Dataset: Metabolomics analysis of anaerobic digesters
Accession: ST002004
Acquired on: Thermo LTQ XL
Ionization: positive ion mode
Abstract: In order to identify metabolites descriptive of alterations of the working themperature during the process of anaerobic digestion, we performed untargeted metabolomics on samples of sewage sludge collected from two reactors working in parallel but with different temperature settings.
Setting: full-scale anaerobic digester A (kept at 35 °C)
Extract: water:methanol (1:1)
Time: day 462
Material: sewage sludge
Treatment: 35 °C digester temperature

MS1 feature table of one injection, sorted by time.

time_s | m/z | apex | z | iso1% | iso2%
1058 | 217.104 | 8.3e3 | - | - | -
1058 | 139.989 | 8.3e3 | - | - | -
1058 | 261.130 | 7.9e3 | - | - | -
1059 | 146.093 | 2.2e4 | - | - | -
1059 | 98.975 | 1.3e4 | - | - | -
1059 | 202.018 | 1.1e4 | - | - | -
1059 | 524.306 | 1.1e4 | - | - | -
1059 | 114.091 | 9.1e3 | - | - | -
1060 | 181.028 | 3.8e5 | - | - | -
1060 | 191.022 | 7.6e3 | - | - | -
1061 | 168.122 | 1.1e4 | - | - | -
1062 | 242.284 | 5.7e4 | - | - | -
1062 | 502.372 | 2.0e4 | - | - | -
1062 | 164.099 | 1.0e4 | - | - | -
1062 | 183.061 | 8.8e3 | - | - | -
1063 | 158.996 | 1.9e5 | - | - | -
1063 | 223.005 | 1.9e4 | - | - | -
1063 | 104.992 | 1.5e4 | - | - | -
1063 | 194.587 | 7.8e3 | - | - | -
1064 | 325.072 | 1.8e4 | - | - | -
1064 | 204.141 | 1.3e4 | - | - | -
1064 | 69.044 | 8.0e3 | - | - | -
1065 | 165.109 | 1.9e5 | - | - | -
1065 | 74.096 | 1.1e5 | - | - | -
1065 | 155.154 | 1.3e4 | - | - | -
1065 | 241.528 | 9.9e3 | - | - | -
1066 | 64.015 | 3.9e5 | - | - | -
1066 | 181.978 | 8.0e3 | - | - | -
1067 | 181.028 | 3.8e5 | - | - | -
1067 | 140.001 | 3.8e5 | - | - | -
1067 | 200.027 | 1.9e4 | - | - | -
1067 | 298.994 | 1.2e4 | - | - | -
1067 | 206.991 | 2.1e4 | - | - | -
1067 | 117.113 | 1.5e4 | - | - | -
1067 | 158.985 | 1.5e4 | - | - | -
1067 | 256.950 | 7.6e3 | - | - | -
1067 | 167.110 | 7.4e3 | - | - | -
1068 | 118.086 | 2.1e4 | - | - | -
1068 | 255.989 | 9.4e3 | - | - | -
1068 | 83.060 | 8.9e3 | - | - | -
1069 | 200.026 | 2.3e4 | - | - | -
1069 | 256.951 | 1.1e4 | - | - | -
1069 | 306.263 | 1.1e4 | - | - | -
1069 | 200.042 | 1.0e4 | - | - | -
1070 | 98.975 | 1.8e4 | - | - | -
1070 | 82.970 | 1.1e4 | - | - | -
1071 | 286.108 | 1.6e4 | - | - | -
1072 | 143.994 | 7.0e3 | - | - | -
1073 | 242.087 | 1.2e4 | - | - | -
1074 | 286.119 | 2.0e4 | - | - | -
1074 | 109.075 | 1.2e4 | - | - | -
1074 | 268.102 | 9.3e3 | - | - | -
1075 | 200.019 | 3.2e4 | - | - | -
1075 | 309.098 | 7.0e3 | - | - | -
1076 | 140.001 | 3.8e5 | - | - | -
1076 | 268.097 | 2.9e4 | - | - | -
1076 | 288.117 | 1.2e4 | - | - | -
1076 | 66.149 | 9.4e3 | - | - | -
1076 | 330.336 | 7.3e3 | - | - | -
1077 | 164.106 | 6.4e4 | - | - | -
1077 | 178.125 | 2.2e4 | - | - | -
1077 | 286.105 | 1.3e4 | - | - | -
1077 | 202.027 | 1.1e4 | - | - | -
1078 | 158.996 | 1.5e5 | - | - | -
1078 | 98.975 | 1.3e4 | - | - | -
1078 | 268.102 | 1.3e4 | - | - | -
1079 | 64.015 | 3.7e5 | - | - | -
1080 | 77.071 | 1.9e4 | - | - | -
1080 | 326.066 | 1.6e4 | - | - | -
1081 | 165.109 | 2.0e5 | - | - | -
1081 | 74.096 | 1.3e5 | - | - | -
1081 | 130.158 | 1.3e5 | - | - | -
1081 | 241.528 | 1.2e4 | - | - | -
1082 | 64.015 | 3.9e5 | - | - | -
1082 | 217.049 | 2.0e4 | - | - | -
1082 | 117.113 | 1.5e4 | - | - | -
1082 | 286.121 | 1.0e4 | - | - | -
1082 | 261.130 | 7.6e3 | - | - | -
1083 | 286.108 | 1.4e4 | - | - | -
1083 | 243.287 | 1.2e4 | - | - | -
1083 | 302.305 | 9.8e3 | - | - | -
1083 | 524.305 | 8.6e3 | - | - | -
1083 | 167.110 | 8.2e3 | - | - | -
1083 | 164.079 | 1.2e4 | - | - | -
1083 | 406.202 | 8.9e3 | - | - | -
1083 | 277.104 | 7.8e3 | - | - | -
1083 | 153.090 | 7.5e3 | - | - | -
1084 | 140.002 | 2.8e5 | - | - | -
1084 | 325.072 | 1.7e4 | - | - | -
1085 | 165.109 | 2.2e5 | - | - | -
1085 | 287.116 | 8.6e4 | - | - | -
1085 | 181.978 | 1.1e4 | - | - | -
1085 | 503.376 | 8.3e3 | - | - | -
1087 | 213.934 | 1.2e4 | - | - | -
1087 | 241.528 | 9.0e3 | - | - | -
1087 | 168.122 | 8.9e3 | - | - | -
1087 | 372.347 | 8.4e3 | - | - | -
1088 | 146.099 | 1.2e4 | - | - | -
1088 | 193.143 | 9.6e3 | - | - | -
1091 | 286.106 | 1.5e4 | - | - | -
1091 | 199.180 | 9.8e3 | - | - | -
1091 | 139.990 | 9.6e3 | - | - | -
1091 | 153.089 | 8.5e3 | - | - | -
1091 | 181.028 | 3.7e5 | - | - | -
1091 | 64.015 | 3.6e5 | - | - | -
1091 | 200.018 | 1.8e4 | - | - | -
1091 | 611.354 | 9.7e3 | - | - | -
1093 | 87.091 | 1.3e4 | - | - | -
1093 | 165.050 | 7.8e3 | - | - | -
1094 | 124.095 | 1.5e4 | - | - | -
1094 | 268.099 | 1.4e4 | - | - | -
1094 | 182.947 | 7.2e3 | - | - | -
1095 | 139.989 | 7.8e3 | - | - | -
1096 | 546.398 | 1.2e4 | - | - | -
1097 | 112.895 | 2.6e4 | - | - | -
1098 | 164.106 | 5.9e4 | - | - | -
1098 | 168.122 | 8.0e3 | - | - | -
1099 | 325.072 | 1.5e4 | - | - | -
1099 | 166.114 | 1.2e4 | - | - | -
1099 | 256.953 | 9.3e3 | - | - | -
1099 | 181.978 | 8.3e3 | - | - | -
1099 | 65.019 | 8.1e3 | - | - | -
1099 | 212.087 | 7.6e3 | - | - | -
1099 | 255.989 | 7.5e3 | - | - | -
1100 | 326.066 | 1.8e4 | - | - | -
1100 | 202.027 | 9.4e3 | - | - | -
1100 | 455.350 | 9.1e3 | - | - | -
1100 | 146.094 | 3.0e4 | - | - | -
1101 | 64.015 | 3.8e5 | - | - | -
1101 | 164.103 | 2.2e4 | - | - | -
1101 | 377.007 | 9.1e3 | - | - | -
1102 | 146.099 | 9.7e3 | - | - | -
1102 | 200.028 | 8.0e3 | - | - | -
1103 | 109.076 | 1.0e4 | - | - | -
1103 | 194.591 | 8.0e3 | - | - | -
1104 | 98.975 | 1.4e4 | - | - | -
1105 | 140.001 | 3.3e5 | 1 | 3 | -
1105 | 414.953 | 1.4e4 | - | - | -
1105 | 131.162 | 8.8e3 | - | - | -
1106 | 197.955 | 8.6e3 | - | - | -
1107 | 105.042 | 1.0e4 | - | - | -
1107 | 219.037 | 8.0e3 | - | - | -
1107 | 372.347 | 7.6e3 | - | - | -
1108 | 140.001 | 3.7e5 | 1 | 3 | -
1108 | 81.987 | 3.7e4 | - | - | -
1108 | 398.002 | 1.0e4 | - | - | -
1108 | 378.321 | 8.8e3 | - | - | -
1108 | 79.991 | 8.3e3 | - | - | -
1109 | 166.112 | 1.3e4 | - | - | -
1110 | 120.966 | 3.5e4 | - | - | -
1110 | 139.988 | 7.4e3 | - | - | -
1110 | 611.355 | 7.1e3 | - | - | -
1111 | 112.896 | 2.3e4 | - | - | -
1111 | 459.350 | 7.6e3 | - | - | -
1112 | 64.015 | 3.3e5 | - | - | -
1112 | 81.044 | 7.0e3 | - | - | -
1113 | 150.094 | 1.2e4 | - | - | -
1113 | 256.939 | 9.4e3 | - | - | -
1113 | 131.117 | 7.7e3 | - | - | -
1114 | 286.119 | 2.7e4 | - | - | -
1114 | 164.098 | 1.2e4 | - | - | -
1115 | 158.984 | 1.3e4 | - | - | -
1115 | 164.079 | 1.2e4 | - | - | -
1116 | 60.045 | 1.2e4 | - | - | -
1116 | 191.022 | 7.4e3 | - | - | -
1117 | 287.116 | 1.1e5 | - | - | -
1117 | 158.012 | 7.9e4 | - | - | -
1117 | 146.980 | 2.0e4 | - | - | -
1117 | 256.951 | 1.1e4 | - | - | -
1117 | 330.336 | 9.4e3 | - | - | -
1117 | 267.172 | 8.0e3 | - | - | -
1117 | 325.068 | 7.6e3 | - | - | -
1117 | 223.005 | 1.3e4 | - | - | -
1118 | 64.015 | 3.3e5 | - | - | -
1118 | 146.094 | 1.6e4 | - | - | -
1118 | 326.066 | 1.2e4 | - | - | -
1118 | 202.027 | 9.1e3 | - | - | -
1118 | 524.305 | 8.8e3 | - | - | -
1119 | 286.107 | 1.6e4 | - | - | -
1119 | 268.103 | 1.4e4 | - | - | -
1119 | 183.061 | 7.4e3 | - | - | -
1121 | 98.975 | 1.4e4 | - | - | -
1121 | 200.018 | 1.0e4 | - | - | -
1121 | 207.159 | 8.1e3 | - | - | -
1122 | 64.015 | 3.6e5 | - | - | -
1122 | 140.001 | 3.3e5 | - | - | -
1122 | 164.103 | 2.3e4 | - | - | -
1122 | 166.114 | 1.7e4 | - | - | -
1123 | 546.398 | 1.3e4 | - | - | -
1123 | 82.970 | 1.2e4 | - | - | -
1123 | 193.142 | 8.8e3 | - | - | -
1124 | 81.987 | 3.5e4 | - | - | -
1125 | 60.063 | 3.4e4 | - | - | -
1125 | 286.119 | 2.7e4 | - | - | -
1125 | 105.042 | 1.3e4 | - | - | -
1125 | 406.202 | 7.3e3 | - | - | -
1126 | 200.019 | 1.8e4 | - | - | -
1126 | 114.091 | 1.3e4 | - | - | -
1126 | 114.892 | 8.7e3 | - | - | -
1126 | 223.005 | 8.2e3 | - | - | -
